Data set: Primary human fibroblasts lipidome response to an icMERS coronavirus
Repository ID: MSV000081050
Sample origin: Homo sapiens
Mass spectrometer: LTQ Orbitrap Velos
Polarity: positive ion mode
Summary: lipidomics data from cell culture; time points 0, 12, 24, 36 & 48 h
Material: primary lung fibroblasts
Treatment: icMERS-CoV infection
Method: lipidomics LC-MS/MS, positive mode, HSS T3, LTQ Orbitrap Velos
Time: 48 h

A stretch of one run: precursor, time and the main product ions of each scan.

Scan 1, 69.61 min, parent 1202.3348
429.216:100 355.097:69 430.220:60 281.052:48 503.234:48 356.067:39 341.062:37 504.299:30 651.865:24 342.097:21 1186.388:21 299.083:20 650.916:17 267.045:12

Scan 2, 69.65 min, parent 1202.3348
429.151:100 355.179:66 281.054:51 503.176:48 341.064:38 650.885:28 359.091:14 1185.421:14 299.085:12 325.070:12 415.196:8 266.985:8 344.979:5 265.065:5

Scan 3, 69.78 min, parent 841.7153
184.025:100 823.832:42 783.933:17 782.802:16 781.826:9 184.883:2 764.744:1 780.857:1 794.774:1

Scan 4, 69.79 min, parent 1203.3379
1188.318:100 1187.181:87 356.187:82 505.261:54 429.212:54 554.082:53 652.808:53 622.661:51 341.161:47 594.582:47 430.190:45 653.842:44 1147.280:44 621.045:42

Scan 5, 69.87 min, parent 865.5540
491.514:100 805.743:89 473.546:67 806.721:47 807.685:16 340.099:13 848.104:9 681.793:6 552.708:6 847.077:6 804.808:5 682.720:4 848.831:4 389.410:4

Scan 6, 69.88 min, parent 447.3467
289.093:100 141.061:82 307.154:32 85.038:21 99.044:18 148.943:6 431.100:4 287.816:3 429.456:3 167.016:2 83.063:1 139.895:1

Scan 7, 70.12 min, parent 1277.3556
355.149:100 429.168:88 356.184:46 281.090:43 430.230:39 357.105:38 431.265:36 341.034:36 503.237:35 504.194:29 327.065:22 342.096:20 505.268:16 282.083:16

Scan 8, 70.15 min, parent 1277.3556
355.078:100 429.148:77 430.136:34 281.064:34 356.155:32 503.187:31 504.217:25 341.054:24 1259.528:14 325.029:14 281.993:13 267.063:11 1260.452:10 415.164:9

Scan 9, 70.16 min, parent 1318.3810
1301.522:100 1300.784:43 1261.305:34 1046.056:31 1097.219:31 1302.278:27 711.787:27 668.788:24 1232.563:23 1022.988:23 1007.893:22 1259.398:22 1257.555:22 1283.429:20

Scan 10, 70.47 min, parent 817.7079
184.010:100 799.860:24 184.986:22 186.030:6 799.086:4 740.709:1

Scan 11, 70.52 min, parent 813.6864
184.026:100 795.872:27 753.765:9 754.825:5 794.925:4 755.773:3 184.870:3 557.653:3 752.741:2 559.666:2 571.692:1 629.795:1 553.671:1 524.682:1

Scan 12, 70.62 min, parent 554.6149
297.335:100 554.616:88 296.332:76 535.603:43 536.606:11 298.339:11 301.330:11 300.327:9 283.320:4 282.316:3 325.367:3 269.305:3 268.301:2 324.364:2

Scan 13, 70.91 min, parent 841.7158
184.029:100 823.841:34 585.602:18 782.763:10 559.577:10 781.658:7 571.585:6 599.658:6 587.743:5 613.774:4 563.729:3 783.998:2 573.661:2 557.562:2

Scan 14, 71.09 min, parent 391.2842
148.967:100 279.124:96 113.060:29 166.961:24 261.035:15 71.028:12 373.423:4 279.922:1

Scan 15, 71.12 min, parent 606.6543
606.656:100 354.374:1 298.311:1

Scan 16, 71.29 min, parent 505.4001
487.488:100 447.440:15 488.314:10 431.309:9 497.128:8 281.203:8 421.661:7 393.430:7 449.545:7 446.264:6 179.105:6 429.360:6 283.049:5 235.933:5

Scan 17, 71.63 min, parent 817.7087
184.003:100 799.882:26 185.010:21 581.749:6 186.025:6 799.140:3 580.726:2 800.810:1

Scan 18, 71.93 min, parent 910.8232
893.877:100 563.678:62 611.745:25 639.773:9 651.653:8 625.666:6 637.779:6 627.659:5 628.764:3 589.730:3 626.695:3 653.697:3 892.258:2 613.688:2

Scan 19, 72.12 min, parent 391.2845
149.004:100 279.171:88 113.055:25 166.976:24 261.066:14 71.044:13 373.329:5 277.323:2

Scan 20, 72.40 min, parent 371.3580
259.232:100 244.233:85 355.201:62 234.254:62 258.238:60 204.232:57 147.092:57 245.265:55 190.181:54 162.108:54 148.134:52 261.304:48 205.165:41 135.100:41

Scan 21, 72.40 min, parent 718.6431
340.358:100 184.074:50 109.101:2 322.347:1 577.515:1 97.101:1 125.000:1 95.086:1 123.116:1 137.133:1

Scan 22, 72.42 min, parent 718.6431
340.385:100 370.364:62 371.387:40 369.375:33 577.629:14 701.850:14 701.105:8 183.980:6 700.097:4 351.333:3 683.891:1 234.206:1 660.610:1 368.063:1

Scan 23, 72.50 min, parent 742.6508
184.073:100 611.680:47 684.361:26 240.969:26 109.101:24 120.931:24 604.135:23 171.014:23 174.045:22 463.725:21 257.243:21 214.879:19 95.878:18

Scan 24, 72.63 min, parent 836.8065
563.685:100 777.815:53 565.760:45 778.827:40 537.748:38 819.019:37 820.037:30 551.710:27 577.846:20 184.086:20 549.739:18 802.083:16 591.855:7 776.835:6

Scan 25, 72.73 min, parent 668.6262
370.429:100 369.403:40 650.676:26 651.758:18 608.777:6 623.409:4 610.712:3 563.710:3 244.227:3 365.405:3 584.601:3 516.631:3 414.404:2 574.469:2

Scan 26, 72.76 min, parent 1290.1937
1272.443:100 725.536:42 1202.299:30 1230.377:29 907.668:28 908.799:23 1255.538:20 678.858:20 1246.407:19 543.308:18 681.826:18 680.924:17 487.241:15 1232.439:15

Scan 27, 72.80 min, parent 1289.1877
1089.932:100 1271.749:95 907.730:81 678.763:79 1270.920:73 487.267:66 1272.526:47 725.637:47 680.887:44 431.141:41 543.472:32 652.709:30 680.043:28 1247.234:25

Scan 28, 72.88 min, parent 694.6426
370.427:100 371.413:57 369.422:46 677.782:37 676.759:19 327.291:7 282.339:7 571.586:3 283.331:2 471.460:2 162.163:2 607.814:2 457.562:2 606.755:2

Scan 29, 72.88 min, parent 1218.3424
609.675:100 610.678:64 608.672:45 611.681:10 296.332:3 352.395:2 591.665:2 353.398:2 297.335:2 592.669:1 590.663:1

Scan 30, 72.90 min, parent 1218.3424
609.837:100 608.928:56 610.760:47 591.852:1

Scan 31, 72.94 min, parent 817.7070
183.998:100 799.793:30 184.998:21 186.010:6 760.005:1 800.788:1

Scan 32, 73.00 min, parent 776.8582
760.007:100 759.184:22 392.440:6 758.274:5 184.124:3 211.231:3 385.439:3 183.206:3 155.073:3 169.163:2 652.811:2 167.191:2 181.185:2 239.179:2

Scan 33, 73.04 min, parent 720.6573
370.406:100 371.383:60 703.810:55 369.372:48 184.024:41 702.665:21 590.771:6 608.777:6 660.741:4 579.647:4 353.271:3 351.315:3 632.752:3 162.150:2

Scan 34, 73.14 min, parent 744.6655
184.074:100 603.536:14 475.510:8 375.144:7 474.498:4 109.102:4 95.085:4 123.118:3 376.151:3 476.524:3 121.101:3 125.001:3 433.454:2 111.921:2

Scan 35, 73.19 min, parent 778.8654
761.980:100 654.737:78 761.263:42 655.804:36 743.796:16 392.399:15 760.302:12 507.532:9 409.428:4 535.618:4 718.784:4 387.304:3 408.484:3 637.791:3

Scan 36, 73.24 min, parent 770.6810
184.074:100 711.527:9 516.544:7 629.548:7 109.101:6 369.351:6 95.086:5 135.117:5 707.717:4 767.806:4 708.235:4 589.625:4 660.620:4 341.301:4

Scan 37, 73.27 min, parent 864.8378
184.074:100 681.637:10 138.097:5 374.118:5 124.144:4 860.057:4 344.018:4 536.442:4 338.939:4 114.903:3 243.010:3

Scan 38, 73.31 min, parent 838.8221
184.074:100 655.621:12 125.000:6 146.981:5 609.680:4 264.272:3 109.102:3 758.574:2 457.559:2 375.182:2 655.917:2 611.984:2 522.894:2 198.024:2

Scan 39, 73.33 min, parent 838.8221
779.764:100 565.712:42 551.572:20 791.704:15 537.578:14 184.106:12 579.657:12 778.775:12 609.895:11 820.843:9 761.730:7 593.594:5 793.042:5 780.737:5

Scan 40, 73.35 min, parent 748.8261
184.005:100 731.847:14 730.825:7 364.308:5 385.434:3 184.775:3 607.750:2 381.391:2 739.844:2 690.907:1

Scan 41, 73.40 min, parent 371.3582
244.185:100 260.238:78 258.242:66 288.359:62 274.246:54 243.203:50 234.193:49 216.149:47 245.270:43 204.125:43 190.114:42 259.202:42 230.158:40 161.082:39

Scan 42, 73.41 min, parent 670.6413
370.391:100 652.627:95 371.433:94 653.641:58 634.778:38 553.762:37 635.650:22 523.784:18 611.717:15 552.746:15 551.468:14 532.482:14 628.647:14 615.247:10

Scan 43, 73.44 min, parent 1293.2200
1276.378:100 1040.608:31 1059.942:27 1041.832:16 1285.385:15 1267.367:13 1139.081:11 1109.870:11 1081.997:10 1104.275:10 1248.736:10 680.664:10 1258.360:9 1234.480:9

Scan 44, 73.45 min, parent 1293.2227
1274.924:100 1275.673:87 1233.426:66 1250.477:44 1041.891:29 709.768:27 1205.428:23 1230.310:23 1251.665:20 787.392:20 1235.066:19 939.197:19 1178.262:18 801.875:17

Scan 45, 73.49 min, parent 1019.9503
369.356:100 651.790:39 737.878:26 731.790:22 649.715:22 689.793:20 1002.108:14 697.906:11 703.803:10 743.839:10 663.686:9 717.748:8 960.742:8 757.792:8

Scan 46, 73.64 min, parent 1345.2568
1328.680:100 736.808:67 735.813:44 708.853:29 1174.416:23 1218.649:22 1329.501:22 1327.517:22 737.854:21 1256.302:18 706.942:18 1178.027:18 1136.276:17 1048.608:16

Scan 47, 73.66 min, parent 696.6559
679.724:100 678.853:44 329.300:31 425.466:14 636.667:11 678.078:11 638.661:10 165.036:10 680.675:9 596.909:8 311.319:8 639.551:8 661.718:8 633.579:8

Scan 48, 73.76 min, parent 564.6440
564.644:100 563.633:12 564.825:1 564.784:1 564.907:1 564.864:1

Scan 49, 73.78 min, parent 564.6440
547.441:100 546.535:57

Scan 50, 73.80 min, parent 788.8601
183.956:100 771.885:25 770.849:21 185.048:7 754.050:4 730.637:3 552.753:3 753.362:2 729.178:2 603.751:1 759.975:1 524.546:1

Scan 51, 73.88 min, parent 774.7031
184.033:100 369.406:51 757.899:42 757.017:33 756.149:9 633.724:8 390.324:8 747.007:4 746.113:4 221.210:4 481.367:3 524.699:2 510.519:2 243.263:2

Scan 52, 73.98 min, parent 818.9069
801.922:100 800.877:41 184.069:21 562.785:6 185.069:5 534.752:4 506.716:3 547.608:3 186.038:3 590.798:2 211.141:2 563.814:2 197.097:2 183.230:2

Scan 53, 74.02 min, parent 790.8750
184.074:100 790.875:29 185.077:10 186.077:3 125.000:3 534.601:2 772.884:1 300.328:1 356.388:1

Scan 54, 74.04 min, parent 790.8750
774.105:100 183.993:71 773.161:60 605.713:31 649.698:17 534.889:11 772.345:10 185.083:9 730.984:5 731.849:5 409.503:5 748.621:4 754.940:4 519.604:4

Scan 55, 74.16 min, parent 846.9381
846.938:100 590.661:9 534.599:5 828.929:5 591.665:4 829.932:3 535.602:2 594.657:1 562.630:1 576.646:1 830.934:1

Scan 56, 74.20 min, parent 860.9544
844.079:100 843.295:37 842.334:5 801.799:3 575.594:3 719.841:3 197.195:2 589.960:2 169.205:2 309.383:2 798.923:2 328.394:2 841.564:1 563.850:1

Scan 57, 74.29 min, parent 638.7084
619.894:100 620.887:37

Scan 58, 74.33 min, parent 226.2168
166.165:100 208.254:96 155.162:29 198.195:27 100.120:24 141.187:21 111.013:12 181.175:11 180.137:10 152.141:10 57.939:9 126.121:8 204.111:8 137.118:8

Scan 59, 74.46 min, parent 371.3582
244.297:100 259.234:83 245.214:76 289.341:60 258.305:60 234.204:56 261.222:55 274.243:54 288.299:54 260.244:52 147.041:51 162.148:50 216.200:48 163.127:48

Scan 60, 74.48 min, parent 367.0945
159.116:100 349.316:93 149.132:70 297.788:64 311.168:62 137.127:53 137.130:51 356.665:51 360.275:44 333.123:42
